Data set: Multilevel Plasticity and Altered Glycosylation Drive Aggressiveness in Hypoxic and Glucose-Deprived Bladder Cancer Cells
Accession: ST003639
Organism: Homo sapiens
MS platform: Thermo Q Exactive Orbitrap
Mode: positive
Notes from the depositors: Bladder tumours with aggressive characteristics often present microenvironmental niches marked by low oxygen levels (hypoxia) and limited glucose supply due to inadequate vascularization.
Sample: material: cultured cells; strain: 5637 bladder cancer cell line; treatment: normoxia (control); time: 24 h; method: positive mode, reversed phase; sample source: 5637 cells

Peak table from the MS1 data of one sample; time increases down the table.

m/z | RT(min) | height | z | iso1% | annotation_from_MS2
148.9770 | 0.04 | 3.5e6 | - | - |
148.9770 | 0.12 | 3.4e6 | - | - |
113.9663 | 0.12 | 4.2e5 | - | - |
148.9770 | 0.23 | 3.6e6 | - | - |
148.9770 | 0.32 | 3.4e6 | - | - |
102.0135 | 0.45 | 4.5e6 | - | - |
148.9770 | 0.45 | 3.5e6 | - | - |
148.9770 | 0.60 | 3.4e6 | - | - |
163.0389 | 0.62 | 5.4e6 | - | - |
82.5378 | 0.64 | 5.5e6 | - | - |
255.9385 | 0.64 | 5.5e5 | - | - |
110.0091 | 0.66 | 5.6e6 | 1 | 3 |
128.0194 | 0.66 | 4.4e6 | 1 | 4 |
151.0352 | 0.66 | 3.6e6 | 1 | 5 |
123.0406 | 0.66 | 3.0e6 | 1 | 5 |
73.5325 | 0.66 | 1.5e6 | - | - |
94.0456 | 0.66 | 1.4e6 | - | - |
82.0145 | 0.66 | 1.3e6 | - | - |
100.0248 | 0.66 | 1.3e6 | - | - |
244.9466 | 0.66 | 8.9e5 | - | - |
83.5365 | 0.66 | 7.9e5 | - | - |
83.0382 | 0.66 | 7.8e5 | - | - |
111.0099 | 0.66 | 7.2e5 | - | - |
129.0202 | 0.66 | 5.9e5 | - | - |
149.9529 | 0.66 | 4.5e5 | - | - |
152.0360 | 0.66 | 4.1e5 | - | - |
188.1757 | 0.68 | 9.4e6 | 1 | 10 | N1-Acetylspermidine, C9H21N3O [M+H]+
171.1491 | 0.68 | 7.7e5 | 1 | 9 |
147.1128 | 0.70 | 4.7e6 | 1 | 7 |
130.0864 | 0.70 | 3.6e6 | 1 | 6 |
146.1652 | 0.70 | 1.9e6 | 1 | 7 |
175.1190 | 0.73 | 3.2e6 | 1 | 7 | Arginine, C6H14N4O2 [M+H]+
156.0768 | 0.73 | 7.8e5 | - | - |
191.0766 | 0.73 | 7.3e5 | - | - |
288.9219 | 0.73 | 6.3e5 | - | - |
169.0947 | 0.73 | 5.3e5 | - | - |
272.9440 | 0.73 | 5.0e5 | - | - |
220.9345 | 0.73 | 4.4e5 | - | - |
185.1148 | 0.73 | 4.0e5 | - | - |
157.0835 | 0.73 | 3.9e5 | - | - |
226.9513 | 0.75 | 1.8e7 | 1 | 3 |
158.9640 | 0.75 | 4.0e6 | - | - |
430.9134 | 0.75 | 3.4e6 | - | - |
362.9259 | 0.75 | 3.3e6 | - | - |
301.1408 | 0.75 | 3.1e6 | 1 | 18 |
217.0471 | 0.75 | 2.4e6 | 1 | 11 |
155.0678 | 0.75 | 2.3e6 | 1 | 7 |
498.9007 | 0.75 | 2.2e6 | - | - |
104.1055 | 0.75 | 2.0e6 | - | - |
294.9387 | 0.75 | 1.4e6 | - | - |
241.0681 | 0.75 | 1.1e6 | 1 | 10 |
136.0734 | 0.75 | 6.4e5 | - | - |
304.8943 | 0.75 | 5.9e5 | - | - |
239.1617 | 0.75 | 4.6e5 | - | - |
242.9253 | 0.77 | 7.9e6 | - | - |
317.1147 | 0.77 | 6.7e5 | 1 | 20 |
206.0552 | 0.79 | 8.1e6 | 1 | 5 |
164.9300 | 0.79 | 2.7e6 | - | - |
112.8960 | 0.79 | 1.5e6 | - | - |
222.0291 | 0.79 | 1.4e6 | - | - |
219.0265 | 0.79 | 1.3e6 | - | - |
180.9039 | 0.79 | 1.2e6 | - | - |
104.1008 | 0.79 | 1.0e6 | - | - |
134.0189 | 0.79 | 8.0e5 | - | - |
105.1106 | 0.81 | 7.8e6 | - | - |
203.0526 | 0.81 | 5.6e6 | 1 | 6 |
90.0555 | 0.81 | 2.8e6 | - | - |
104.1126 | 0.81 | 1.7e6 | 1 | 15 |
80.9485 | 0.81 | 1.6e6 | - | - |
104.1356 | 0.81 | 1.2e6 | - | - |
178.0086 | 0.81 | 1.1e6 | - | - |
169.9858 | 0.81 | 1.1e6 | - | - |
96.9223 | 0.81 | 1.1e6 | - | - |
104.0784 | 0.81 | 1.0e6 | - | - |
192.0242 | 0.81 | 9.8e5 | - | - |
104.1108 | 0.81 | 7.1e5 | - | - |
148.0038 | 0.81 | 6.3e5 | - | - |
156.0266 | 0.81 | 5.5e5 | - | - |
264.0137 | 0.81 | 5.3e5 | - | - |
155.0426 | 0.81 | 4.2e5 | - | - |
132.0768 | 0.84 | 6.1e7 | 1 | 4 |
184.0733 | 0.84 | 2.6e7 | 1 | 5 | C7H15KNO2+
162.1124 | 0.84 | 7.5e6 | - | - | C7H16NO3+
148.0604 | 0.84 | 4.7e6 | - | - | glutamic acid, C5H9NO4 [M+H]+
142.9481 | 0.84 | 2.6e6 | - | - |
146.1175 | 0.84 | 1.9e6 | - | - | C7H16NO2+
130.0500 | 0.84 | 1.9e6 | - | - |
134.0448 | 0.84 | 1.6e6 | - | - |
170.0423 | 0.84 | 8.6e5 | - | - |
154.0586 | 0.84 | 7.2e5 | - | - |
136.0481 | 0.84 | 7.0e5 | - | - |
133.0739 | 0.84 | 6.5e5 | - | - |
258.1100 | 0.84 | 5.5e5 | - | - |
170.0326 | 0.84 | 5.4e5 | - | - |
120.0658 | 0.84 | 5.3e5 | - | - |
114.0666 | 0.84 | 4.2e5 | - | - |
104.1074 | 0.86 | 7.8e7 | 1 | 0 |
116.0709 | 0.86 | 2.1e7 | 1 | 6 |
98.9847 | 0.86 | 3.2e6 | - | - |
173.0421 | 0.86 | 1.2e6 | - | - |
332.5615 | 0.86 | 5.2e5 | - | - |
262.9067 | 0.86 | 4.7e5 | - | - |
664.1151 | 0.86 | 4.4e5 | - | - |
137.0457 | 0.88 | 7.1e7 | 1 | 4 |
308.0908 | 0.88 | 1.9e7 | 1 | 11 |
159.0277 | 0.88 | 1.2e7 | 1 | 6 |
330.0727 | 0.88 | 7.0e6 | 1 | 9 |
118.0865 | 0.88 | 6.3e6 | 1 | 4 |
175.0017 | 0.88 | 4.1e6 | - | - |
291.0697 | 0.88 | 3.7e6 | - | - |
123.0555 | 0.88 | 3.6e6 | 1 | 6 | C6H6N2O [M+H]+
204.1230 | 0.88 | 3.5e6 | - | - |
307.0437 | 0.88 | 3.0e6 | - | - |
122.0966 | 0.88 | 2.7e6 | - | - |
160.1332 | 0.88 | 2.6e6 | - | - |
348.0700 | 0.88 | 2.1e6 | - | - |
134.0271 | 0.88 | 2.1e6 | - | - |
113.0349 | 0.88 | 1.8e6 | - | - |
182.0812 | 0.88 | 1.8e6 | - | - |
150.0583 | 0.88 | 1.5e6 | - | - |
352.0547 | 0.88 | 1.4e6 | - | - |
269.0878 | 0.88 | 1.3e6 | - | - |
230.1862 | 0.88 | 1.3e6 | - | - |
218.1386 | 0.88 | 1.1e6 | - | - |
346.0469 | 0.88 | 9.9e5 | - | - |
364.0649 | 0.88 | 8.0e5 | - | - |
202.1801 | 0.88 | 8.0e5 | - | - |
162.0761 | 0.88 | 7.6e5 | - | - |
138.0429 | 0.88 | 7.3e5 | - | - |
136.0757 | 0.88 | 6.8e5 | - | - |
163.1229 | 0.88 | 6.4e5 | - | - |
146.0924 | 0.88 | 6.4e5 | - | - |
136.0617 | 0.88 | 5.8e5 | - | - |
374.0367 | 0.88 | 5.4e5 | - | - |
72.0815 | 0.88 | 4.8e5 | - | - |
241.1545 | 0.88 | 4.1e5 | - | - |
132.1018 | 0.90 | 2.7e6 | 1 | 7 | C6H14NO2+
86.0971 | 0.90 | 4.8e5 | - | - |
104.1128 | 0.90 | 4.5e5 | - | - |
125.9864 | 0.92 | 6.7e5 | - | - |
217.1045 | 0.92 | 4.2e5 | - | - |
193.9301 | 0.99 | 1.5e6 | - | - |
177.9577 | 0.99 | 1.1e6 | - | - |
174.9535 | 0.99 | 6.2e5 | - | - |
234.9565 | 0.99 | 5.5e5 | - | - |
172.9564 | 1.01 | 1.8e6 | - | - |
127.9795 | 1.01 | 1.2e6 | - | - |
181.9794 | 1.01 | 6.4e5 | - | - |
199.9900 | 1.01 | 5.8e5 | - | - |
131.9300 | 1.03 | 1.8e6 | - | - |
134.0394 | 1.03 | 1.8e6 | - | - |
110.0205 | 1.03 | 1.3e6 | - | - |
102.0344 | 1.03 | 6.5e5 | - | - |
133.9269 | 1.03 | 5.6e5 | - | - |
111.0237 | 1.03 | 3.8e5 | - | - |
143.0396 | 1.05 | 3.1e6 | 1 | 5 |
154.9902 | 1.05 | 2.3e6 | 1 | 4 |
123.0407 | 1.05 | 5.3e5 | - | - |
98.5126 | 1.07 | 4.5e6 | - | - |
120.0239 | 1.09 | 6.1e6 | - | - |
125.9865 | 1.09 | 2.2e6 | - | - |
144.9821 | 1.12 | 4.4e5 | - | - |
128.9510 | 1.14 | 7.6e6 | 1 | 2 |
146.9614 | 1.14 | 8.2e5 | - | - |
149.9404 | 1.14 | 6.6e5 | - | - |
224.9484 | 1.14 | 4.0e5 | - | - |
155.0679 | 1.16 | 6.6e5 | - | - |
125.9865 | 1.18 | 2.1e6 | - | - |
172.9771 | 1.18 | 1.9e6 | 1 | 5 |
210.9328 | 1.18 | 4.0e5 | - | - |
133.0860 | 1.20 | 7.3e5 | - | - |
126.9557 | 1.20 | 4.4e5 | - | - |
121.0651 | 1.23 | 1.2e6 | - | - |
159.0652 | 1.23 | 7.3e5 | - | - |
102.9707 | 1.23 | 4.7e5 | - | - |
141.9586 | 1.25 | 1.1e7 | 1 | 4 |
130.9666 | 1.25 | 6.0e6 | 1 | 2 |
159.9692 | 1.25 | 2.2e6 | 1 | 3 |
148.9771 | 1.25 | 2.1e6 | - | - |
158.9614 | 1.25 | 2.1e6 | - | - |
140.9617 | 1.25 | 2.1e6 | 1 | 6 |
103.0395 | 1.25 | 1.6e6 | 1 | 4 |
107.9509 | 1.25 | 1.1e6 | - | - |
109.1016 | 1.25 | 9.1e5 | 1 | 10 |
110.0092 | 1.25 | 8.8e5 | - | - |
128.0195 | 1.25 | 7.7e5 | 1 | 13 |
139.1118 | 1.25 | 6.6e5 | - | - |
139.9633 | 1.25 | 6.6e5 | - | - |
79.0186 | 1.25 | 6.0e5 | - | - |
127.1119 | 1.25 | 3.8e5 | - | - |
101.0602 | 1.27 | 1.4e6 | 1 | 7 |
73.0655 | 1.27 | 1.3e6 | 1 | 7 |
161.0961 | 1.27 | 5.3e5 | - | - |
137.0458 | 1.29 | 1.7e8 | 1 | 4 |
123.0555 | 1.29 | 3.7e7 | 1 | 6 |
308.0908 | 1.29 | 3.6e7 | 1 | 10 |
159.0277 | 1.29 | 1.5e7 | 1 | 6 |
182.0812 | 1.29 | 7.0e6 | - | - | C9H12NO3+
295.0661 | 1.29 | 5.7e6 | - | - |
153.0407 | 1.29 | 2.7e6 | - | - |
